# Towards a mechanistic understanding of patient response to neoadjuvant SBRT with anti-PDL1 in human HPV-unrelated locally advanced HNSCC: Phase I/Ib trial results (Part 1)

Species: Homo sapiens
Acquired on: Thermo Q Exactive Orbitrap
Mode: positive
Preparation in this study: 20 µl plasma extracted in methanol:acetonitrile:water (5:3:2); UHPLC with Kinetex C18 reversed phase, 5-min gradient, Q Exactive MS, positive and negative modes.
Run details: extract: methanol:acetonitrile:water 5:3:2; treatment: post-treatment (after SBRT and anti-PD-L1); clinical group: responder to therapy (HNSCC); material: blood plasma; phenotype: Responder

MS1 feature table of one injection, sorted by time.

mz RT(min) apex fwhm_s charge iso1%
129.055 0.05 1.2e5 5 - -
182.962 0.07 2.4e4 3 - -
118.033 0.07 2.4e4 14 - -
177.087 0.08 2.2e4 6 - -
151.937 0.09 1.8e4 4 - -
595.135 0.10 2.0e4 5 - -
148.097 0.11 2.2e4 2 - -
631.803 0.11 2.1e4 2 - -
71.030 0.11 2.1e4 2 - -
71.050 0.12 2.2e4 8 - -
90.508 0.13 2.7e4 7 - -
139.963 0.13 2.6e4 8 - -
82.015 0.13 2.5e4 2 - -
236.938 0.13 2.4e4 10 - -
685.205 0.13 2.1e4 4 - -
342.015 0.13 2.0e4 4 - -
159.962 0.14 2.2e4 4 - -
181.026 0.14 2.2e4 8 - -
150.055 0.14 2.2e4 4 - -
181.988 0.14 2.0e4 6 - -
133.975 0.14 2.0e4 4 - -
146.060 0.14 1.9e4 3 - -
132.004 0.14 2.4e4 12 - -
129.091 0.14 2.2e4 8 - -
111.541 0.15 2.8e4 4 - -
171.076 0.15 2.2e4 5 - -
115.070 0.15 2.0e4 3 - -
76.077 0.16 2.3e4 4 - -
129.055 0.16 1.3e5 5 - -
221.117 0.17 2.3e4 16 - -
159.065 0.17 2.2e4 9 - -
406.138 0.18 2.4e4 5 - -
129.102 0.18 2.3e4 3 - -
185.081 0.18 2.1e4 5 - -
133.050 0.18 2.0e4 7 - -
125.003 0.19 2.3e4 9 - -
127.967 0.19 2.3e4 5 - -
658.224 0.19 2.9e4 5 - -
85.048 0.19 1.9e4 4 - -
331.284 0.20 2.6e4 5 - -
201.148 0.20 2.5e4 22 - -
224.128 0.21 2.8e4 10 - -
205.107 0.21 2.1e4 11 - -
129.055 0.21 1.2e5 3 - -
142.939 0.21 2.7e4 26 - -
165.091 0.21 2.7e4 23 - -
100.012 0.21 2.6e4 20 - -
225.185 0.23 2.5e4 7 - -
263.149 0.23 2.4e4 4 - -
171.076 0.23 2.0e4 3 - -
133.101 0.24 2.4e4 7 - -
109.065 0.24 2.2e4 3 - -
119.086 0.24 2.0e4 10 - -
157.974 0.24 1.9e4 4 - -
127.967 0.26 2.2e4 3 - -
78.000 0.26 2.2e4 5 - -
120.066 0.26 2.2e4 12 - -
129.055 0.27 1.3e5 3 - -
90.977 0.27 2.7e4 14 - -
180.087 0.27 2.3e4 8 - -
211.133 0.27 2.0e4 8 - -
153.956 0.27 1.8e4 4 - -
138.995 0.28 2.5e4 8 - -
88.113 0.28 2.5e4 10 - -
92.523 0.28 2.2e4 4 - -
159.962 0.28 2.1e4 10 - -
112.067 0.28 2.0e4 4 - -
111.541 0.29 3.0e4 12 - -
156.984 0.30 3.0e4 6 - -
129.139 0.30 2.7e4 4 - -
236.938 0.30 2.5e4 13 - -
174.957 0.30 2.4e4 8 - -
141.102 0.30 2.4e4 6 - -
200.092 0.30 2.3e4 7 - -
188.092 0.30 2.2e4 5 - -
227.164 0.30 2.2e4 10 - -
200.128 0.30 2.1e4 5 - -
139.963 0.30 2.1e4 6 - -
129.055 0.30 1.2e5 8 - -
105.111 0.30 1.0e5 9 - -
121.040 0.30 3.3e4 21 - -
164.067 0.30 3.1e4 8 - -
174.112 0.30 2.8e4 22 - -
133.049 0.30 2.6e4 2 - -
158.986 0.30 2.5e4 7 - -
182.092 0.30 2.3e4 10 - -
115.095 0.30 2.1e4 2 - -
82.015 0.30 2.1e4 5 - -
118.065 0.30 2.0e4 11 - -
185.081 0.30 1.9e4 7 - -
113.096 0.32 2.1e4 14 - -
132.004 0.32 2.1e4 2 - -
184.961 0.33 2.3e4 17 - -
115.070 0.33 2.0e4 2 - -
150.055 0.33 1.9e4 9 - -
172.170 0.34 2.1e4 2 - -
103.087 0.34 3.1e4 29 - -
177.087 0.34 2.4e4 5 - -
129.074 0.34 2.3e4 15 - -
126.956 0.34 2.0e4 11 - -
200.991 0.34 2.0e4 4 - -
122.097 0.34 1.9e4 3 - -
90.508 0.35 2.9e4 15 - -
71.030 0.35 2.1e4 6 - -
146.060 0.35 1.9e4 5 - -
200.128 0.36 1.7e4 3 - -
127.058 0.36 2.8e4 13 - -
133.101 0.36 2.0e4 5 - -
200.201 0.37 2.4e4 15 - -
595.135 0.41 2.7e4 6 - -
269.247 0.42 2.4e4 12 - -
359.028 0.42 2.1e4 5 - -
227.022 0.42 2.0e4 2 - -
157.974 0.42 1.9e4 4 - -
172.206 0.43 2.6e4 9 - -
447.099 0.43 2.4e4 4 - -
263.149 0.43 2.3e4 3 - -
125.003 0.43 2.3e4 14 - -
120.081 0.43 2.2e4 3 - -
217.106 0.43 2.1e4 11 - -
168.055 0.43 2.1e4 7 - -
117.960 0.43 1.8e4 6 - -
182.058 0.43 2.5e4 19 - -
185.081 0.43 1.9e4 4 - -
150.055 0.43 1.9e4 2 - -
129.055 0.44 1.3e5 2 - -
205.107 0.44 3.1e4 6 - -
80.025 0.44 2.8e4 30 - -
485.112 0.44 2.5e4 3 - -
177.087 0.44 2.5e4 6 - -
202.107 0.44 2.5e4 3 - -
138.986 0.44 2.4e4 16 - -
129.139 0.44 2.2e4 6 - -
221.117 0.45 2.5e4 7 - -
109.065 0.45 2.2e4 13 - -
174.957 0.45 2.1e4 5 - -
180.087 0.45 2.1e4 7 - -
81.034 0.45 2.0e4 3 - -
411.093 0.47 2.5e4 8 - -
126.956 0.47 2.4e4 2 - -
196.097 0.47 2.3e4 16 - -
215.164 0.47 2.3e4 7 - -
241.179 0.47 2.3e4 7 - -
186.112 0.47 2.0e4 6 - -
163.075 0.47 1.9e4 4 - -
762.177 0.47 1.9e4 5 - -
148.097 0.47 2.2e4 4 - -
146.060 0.47 2.1e4 4 - -
129.055 0.48 1.3e5 2 - -
171.076 0.48 2.6e4 7 - -
224.128 0.48 2.3e4 6 - -
118.065 0.48 2.2e4 6 - -
193.122 0.48 2.1e4 2 - -
159.065 0.50 2.1e4 6 - -
613.162 0.51 2.6e4 7 - -
359.028 0.51 2.6e4 3 - -
253.216 0.51 2.5e4 16 - -
152.082 0.51 1.8e4 4 - -
75.101 0.52 2.5e4 4 - -
139.963 0.52 2.2e4 4 - -
269.247 0.52 2.2e4 2 - -
159.102 0.52 2.0e4 3 - -
207.033 0.53 3.0e4 4 - -
225.185 0.53 2.8e4 15 - -
595.135 0.53 2.5e4 3 - -
107.086 0.53 2.3e4 5 - -
276.954 0.55 1.4e5 2 - -
115.958 0.55 1.1e5 2 - -
133.968 0.55 1.1e5 2 - -
90.020 0.55 8.4e4 2 - -
174.991 0.55 2.7e5 2 - -
299.970 0.55 2.6e5 2 - -
115.029 0.55 2.4e5 2 - -
123.049 0.55 2.1e5 2 - -
211.039 0.55 2.0e5 3 - -
260.977 0.55 2.0e5 2 - -
170.012 0.55 1.9e5 2 - -
193.002 0.55 1.9e5 2 - -
188.023 0.55 1.7e5 2 - -
147.516 0.55 1.6e5 3 - -
247.948 0.55 1.6e5 2 - -
107.031 0.55 1.6e5 1 - -
177.007 0.55 1.5e5 3 - -
168.513 0.55 1.3e5 3 - -
144.992 0.55 1.2e5 2 - -
163.003 0.55 1.1e5 2 - -
157.005 0.55 1.0e5 2 - -
155.013 0.55 9.9e4 2 - -
372.924 0.55 9.6e4 1 - -
193.028 0.55 9.1e4 2 - -
286.942 0.55 8.7e4 2 - -
258.944 0.55 8.6e4 1 - -
288.051 0.55 8.1e4 2 - -
245.915 0.55 8.0e4 2 - -
136.008 0.55 7.4e4 2 - -
286.026 0.56 2.8e5 2 - -
302.003 0.56 2.7e5 3 - -
156.984 0.56 2.6e5 2 - -
283.993 0.56 2.5e5 2 - -
106.024 0.56 1.8e5 2 - -
170.041 0.56 1.8e5 2 - -
177.051 0.56 1.7e5 2 - -
186.019 0.56 1.7e5 4 - -
159.014 0.56 1.6e5 2 - -
149.016 0.56 1.6e5 2 - -
172.045 0.56 1.6e5 2 - -
161.029 0.56 1.6e5 2 - -
325.019 0.56 1.5e5 2 - -
270.964 0.56 1.4e5 2 - -
98.035 0.56 1.3e5 2 - -
184.030 0.56 1.2e5 2 - -
254.987 0.56 1.2e5 2 - -
118.548 0.56 1.1e5 1 - -
66.020 0.56 1.0e5 2 - -
229.938 0.56 7.7e4 2 - -
169.529 0.56 6.1e4 2 - -
272.961 0.56 6.0e4 1 - -
180.062 0.56 5.9e4 1 - -
107.040 0.56 1.8e5 2 - -
177.024 0.56 1.5e5 3 - -
136.001 0.56 1.3e5 2 - -
161.014 0.56 1.3e5 2 - -
92.542 0.56 9.0e4 2 - -
140.011 0.56 8.1e4 2 - -
157.046 0.56 7.5e4 1 - -
202.038 0.56 6.0e4 2 - -
160.524 0.57 2.3e5 2 - -
180.996 0.57 1.9e5 1 - -
165.051 0.57 1.1e5 2 - -
156.014 0.57 2.8e5 3 - -
218.984 0.57 2.3e5 2 - -
68.983 0.57 2.0e5 3 - -
268.015 0.57 1.9e5 2 - -
268.960 0.57 1.9e5 2 - -
71.532 0.57 1.4e5 3 - -
89.546 0.57 1.4e5 3 - -
310.954 0.57 1.3e5 2 - -
196.973 0.57 1.2e5 2 - -
115.087 0.58 2.9e5 2 - -
171.043 0.58 2.2e5 2 - -
80.035 0.58 2.1e5 2 - -
291.976 0.58 2.1e5 1 - -
231.065 0.58 2.1e5 1 - -
177.996 0.58 2.1e5 2 - -
215.088 0.58 1.8e5 2 - -
353.947 0.58 1.8e5 2 - -
224.990 0.58 1.2e5 1 - -
174.025 0.58 1.1e5 2 - -
65.012 0.58 1.1e5 2 - -
158.012 0.58 8.2e4 2 - -
73.029 0.58 7.7e4 2 - -
264.961 0.58 2.8e5 2 - -
346.908 0.58 2.3e5 3 - -
674.850 0.58 2.3e5 1 - -
168.010 0.58 2.2e5 2 - -
96.535 0.58 2.0e5 1 - -
301.141 0.58 2.0e5 5 - -
612.881 0.58 1.8e5 2 - -
81.018 0.58 1.8e5 2 - -
411.093 0.58 1.6e5 6 - -
328.898 0.58 1.4e5 1 - -
400.935 0.58 1.4e5 2 - -
337.075 0.58 1.3e5 6 - -
253.047 0.58 1.3e5 1 - -
774.790 0.59 3.0e5 1 - -
261.961 0.59 2.9e5 2 - -
501.086 0.59 2.9e5 4 1 41
649.123 0.59 2.8e5 4 1 63
300.915 0.59 2.7e5 1 - -
559.131 0.59 2.7e5 5 1 51
126.537 0.59 2.6e5 2 - -
97.534 0.59 2.2e5 2 - -
84.011 0.59 2.2e5 2 - -
180.044 0.59 2.1e5 2 - -
80.017 0.59 2.0e5 2 - -
213.018 0.59 1.9e5 2 - -
80.989 0.59 1.9e5 1 - -
111.537 0.59 1.9e5 2 - -
332.948 0.59 1.7e5 2 - -
79.517 0.59 1.6e5 1 - -
224.927 0.59 1.5e5 1 - -
742.837 0.59 1.5e5 2 - -
458.856 0.59 1.5e5 1 - -
143.011 0.59 1.5e5 1 - -
103.532 0.59 1.4e5 1 - -
130.966 0.59 1.3e5 3 - -
680.868 0.59 1.1e5 2 - -
106.029 0.59 2.4e5 1 - -
113.036 0.59 2.4e5 2 - -
104.532 0.59 2.3e5 2 - -
842.775 0.59 2.3e5 1 - -
910.763 0.59 2.0e5 2 - -
292.914 0.59 2.0e5 2 - -
353.049 0.59 1.2e5 4 - -
113.529 0.59 1.1e5 3 - -
916.781 0.60 2.9e5 1 - -
544.894 0.60 2.3e5 2 - -
900.807 0.60 2.3e5 2 - -
932.754 0.60 2.2e5 2 - -
791.802 0.60 2.1e5 2 - -
633.149 0.60 1.5e5 5 - -
486.113 0.60 9.9e4 3 - -
658.836 0.60 2.5e5 2 - -
155.079 0.60 2.3e5 5 - -
577.103 0.60 1.7e5 4 - -
343.025 0.60 1.6e5 3 - -
731.801 0.60 1.1e5 1 - -
742.797 0.61 2.9e5 1 1 38
862.797 0.61 2.9e5 1 - -
684.842 0.61 2.6e5 1 - -
710.849 0.61 2.4e5 1 - -
744.842 0.61 2.1e5 1 - -
974.812 0.61 1.8e5 1 - -
896.792 0.61 1.8e5 1 - -
676.855 0.61 1.7e5 1 - -
313.035 0.61 1.6e5 2 - -
193.035 0.61 1.6e5 3 - -
930.785 0.61 1.5e5 1 - -
189.052 0.61 1.5e5 4 - -
811.785 0.61 1.4e5 2 - -
834.746 0.62 2.5e5 1 - -
412.846 0.62 2.5e5 1 - -
216.014 0.62 2.5e5 2 - -
616.808 0.62 2.2e5 1 - -
912.766 0.62 2.2e5 2 - -
752.783 0.62 1.7e5 1 - -
684.796 0.62 1.6e5 1 - -
290.847 0.62 1.3e5 1 - -
716.790 0.62 1.2e5 1 - -
474.940 0.62 1.1e5 1 - -
170.092 0.62 2.9e5 4 - -
79.990 0.62 2.7e5 2 - -
630.784 0.62 2.7e5 1 - -
197.101 0.62 2.5e5 3 - -
548.820 0.62 2.5e5 1 - -
902.733 0.62 2.4e5 1 - -
189.134 0.62 2.3e5 2 - -
860.754 0.62 2.3e5 1 - -
792.768 0.62 2.2e5 1 - -
485.112 0.62 1.9e5 6 - -
84.912 0.62 1.8e5 3 - -
562.796 0.62 1.7e5 2 - -
301.962 0.62 1.6e5 1 - -
257.078 0.62 1.5e5 3 - -
166.951 0.62 1.4e5 2 - -
195.099 0.62 9.5e4 3 - -
632.785 0.62 9.0e4 1 - -
624.845 0.63 2.7e5 2 - -
410.976 0.63 2.6e5 1 - -
285.988 0.63 1.7e5 1 - -
236.041 0.63 2.9e5 1 - -
192.999 0.63 2.9e5 2 - -
165.988 0.63 2.8e5 2 - -
116.993 0.63 2.8e5 1 - -
361.009 0.63 2.7e5 1 - -
209.012 0.63 2.5e5 2 - -
280.092 0.63 1.7e5 4 - -
276.985 0.64 2.9e5 1 - -
399.090 0.64 2.7e5 1 - -
207.998 0.64 2.3e5 1 - -
205.068 0.64 2.2e5 2 - -
214.059 0.64 2.0e5 2 - -
220.557 0.64 1.9e5 2 - -
130.526 0.64 1.0e5 2 - -
94.066 0.64 2.4e5 2 - -
441.074 0.64 2.1e5 2 - -
256.820 0.64 1.3e5 3 - -
298.101 0.65 2.9e5 2 - -
309.131 0.65 2.6e5 7 - -
231.097 0.65 2.6e5 2 - -
210.062 0.65 2.5e5 1 - -
263.014 0.65 2.5e5 3 - -
233.982 0.65 2.4e5 1 - -
80.050 0.65 2.3e5 2 - -
170.033 0.65 2.1e5 2 - -
141.139 0.65 2.0e5 2 - -
154.047 0.65 1.9e5 2 - -
144.992 0.65 1.9e5 2 - -
283.027 0.65 1.8e5 2 - -
145.097 0.65 1.6e5 3 - -
171.063 0.65 1.5e5 3 - -
441.109 0.65 1.3e5 2 - -
192.040 0.66 2.8e5 2 - -
154.990 0.66 2.8e5 2 - -
215.016 0.66 2.6e5 1 - -
298.052 0.66 2.4e5 4 - -
193.982 0.66 1.9e5 3 - -
113.035 0.66 1.7e5 2 - -
111.537 0.66 1.5e5 2 - -
182.985 0.66 1.5e5 2 - -
142.086 0.66 1.4e5 3 - -
162.058 0.66 2.8e5 2 - -
97.534 0.66 2.4e5 1 - -
210.050 0.66 2.4e5 2 - -
158.003 0.66 1.9e5 2 - -
149.060 0.66 1.7e5 2 - -
319.004 0.66 1.6e5 2 - -
199.046 0.66 1.3e5 3 - -
203.008 0.66 1.2e5 2 - -
227.064 0.66 9.6e4 4 - -
